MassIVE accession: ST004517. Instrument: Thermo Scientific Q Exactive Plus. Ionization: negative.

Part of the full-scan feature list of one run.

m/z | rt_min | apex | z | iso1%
493.294 | 18.07 | 8.3e5 | 1 | 29
796.559 | 18.07 | 7.3e5 | 1 | 39
533.292 | 18.07 | 7.3e5 | 1 | 32
509.290 | 18.07 | 6.6e5 | 1 | 22
510.882 | 18.07 | 6.4e5 | - | -
578.869 | 18.07 | 6.1e5 | - | -
367.906 | 18.07 | 5.9e5 | - | -
810.574 | 18.07 | 4.7e5 | 1 | 59
435.894 | 18.07 | 4.6e5 | - | -
308.916 | 18.07 | 4.3e5 | - | -
333.938 | 18.07 | 3.9e5 | - | -
232.931 | 18.07 | 3.1e5 | 1 | 19
423.946 | 18.07 | 3.0e5 | - | -
401.925 | 18.07 | 2.8e5 | - | -
599.321 | 18.07 | 2.7e5 | - | -
601.280 | 18.07 | 2.7e5 | 1 | 27
535.266 | 18.07 | 2.2e5 | - | -
491.934 | 18.07 | 2.2e5 | - | -
137.036 | 18.07 | 2.0e5 | - | -
561.281 | 18.07 | 2.0e5 | - | -
325.907 | 18.07 | 2.0e5 | - | -
537.901 | 18.07 | 1.8e5 | - | -
469.913 | 18.07 | 1.8e5 | - | -
549.287 | 18.07 | 1.7e5 | - | -
128.960 | 18.07 | 1.6e5 | - | -
138.860 | 18.07 | 1.5e5 | - | -
824.589 | 18.07 | 1.5e5 | - | -
923.559 | 18.07 | 1.4e5 | - | -
559.921 | 18.07 | 1.4e5 | - | -
98.907 | 18.07 | 1.4e5 | - | -
738.508 | 18.07 | 1.3e5 | 1 | 52
447.252 | 18.07 | 1.3e5 | - | -
245.043 | 18.07 | 1.1e5 | - | -
129.936 | 18.07 | 9.8e4 | - | -
146.923 | 18.08 | 6.9e5 | - | -
155.874 | 18.08 | 4.0e5 | - | -
258.916 | 18.08 | 3.1e5 | - | -
362.876 | 18.08 | 2.9e5 | 1 | 26
483.273 | 18.08 | 2.4e5 | - | -
158.979 | 18.08 | 1.9e5 | - | -
524.300 | 18.08 | 1.3e5 | - | -
96.960 | 18.09 | 3.5e5 | - | -
621.438 | 18.09 | 2.6e5 | 1 | 40
148.919 | 18.09 | 2.5e5 | - | -
90.934 | 18.09 | 2.1e5 | - | -
145.942 | 18.09 | 1.4e5 | - | -
338.859 | 18.09 | 1.0e5 | - | -
89.926 | 18.09 | 9.2e4 | - | -
340.861 | 18.09 | 9.2e4 | - | -
182.897 | 18.09 | 8.8e4 | - | -
342.855 | 18.09 | 8.6e4 | - | -
126.881 | 18.11 | 6.1e5 | - | -
187.942 | 18.11 | 5.8e5 | - | -
170.871 | 18.11 | 5.8e5 | - | -
172.868 | 18.11 | 4.0e5 | - | -
128.878 | 18.11 | 3.9e5 | - | -
180.900 | 18.11 | 3.0e5 | - | -
390.871 | 18.11 | 2.6e5 | 1 | 30
170.833 | 18.11 | 1.4e5 | - | -
229.937 | 18.11 | 1.3e5 | - | -
136.910 | 18.11 | 1.2e5 | - | -
168.836 | 18.11 | 8.5e4 | - | -
215.869 | 18.12 | 7.3e5 | - | -
209.834 | 18.12 | 6.4e5 | - | -
125.873 | 18.12 | 5.5e5 | - | -
201.802 | 18.12 | 5.2e5 | - | -
217.866 | 18.12 | 4.9e5 | - | -
244.851 | 18.12 | 4.4e5 | - | -
92.928 | 18.12 | 4.3e5 | - | -
246.848 | 18.12 | 4.3e5 | - | -
158.847 | 18.12 | 3.6e5 | - | -
127.870 | 18.12 | 3.2e5 | - | -
255.822 | 18.12 | 2.6e5 | - | -
193.816 | 18.12 | 2.5e5 | - | -
257.820 | 18.12 | 2.2e5 | - | -
161.850 | 18.12 | 2.2e5 | - | -
136.895 | 18.12 | 2.0e5 | - | -
163.847 | 18.12 | 2.0e5 | - | -
165.892 | 18.12 | 2.0e5 | - | -
221.903 | 18.12 | 1.9e5 | - | -
161.843 | 18.12 | 1.7e5 | - | -
248.845 | 18.12 | 1.5e5 | - | -
203.845 | 18.12 | 1.3e5 | - | -
182.900 | 18.12 | 1.2e5 | - | -
166.833 | 18.12 | 1.2e5 | - | -
163.898 | 18.12 | 1.2e5 | - | -
153.869 | 18.12 | 9.6e4 | - | -
254.880 | 18.13 | 1.8e5 | - | -
167.889 | 18.13 | 1.2e5 | - | -
187.861 | 18.15 | 5.0e5 | 1 | 3
256.877 | 18.15 | 1.1e5 | - | -
129.976 | 18.16 | 2.7e5 | - | -
146.966 | 18.17 | 9.3e5 | - | -
101.981 | 18.17 | 3.6e5 | - | -
197.963 | 18.18 | 1.6e5 | - | -
206.973 | 18.19 | 3.1e5 | 1 | 5
197.890 | 18.19 | 1.3e5 | - | -
264.909 | 18.20 | 9.3e4 | - | -
185.950 | 18.21 | 1.2e5 | - | -
225.898 | 18.22 | 2.3e5 | - | -
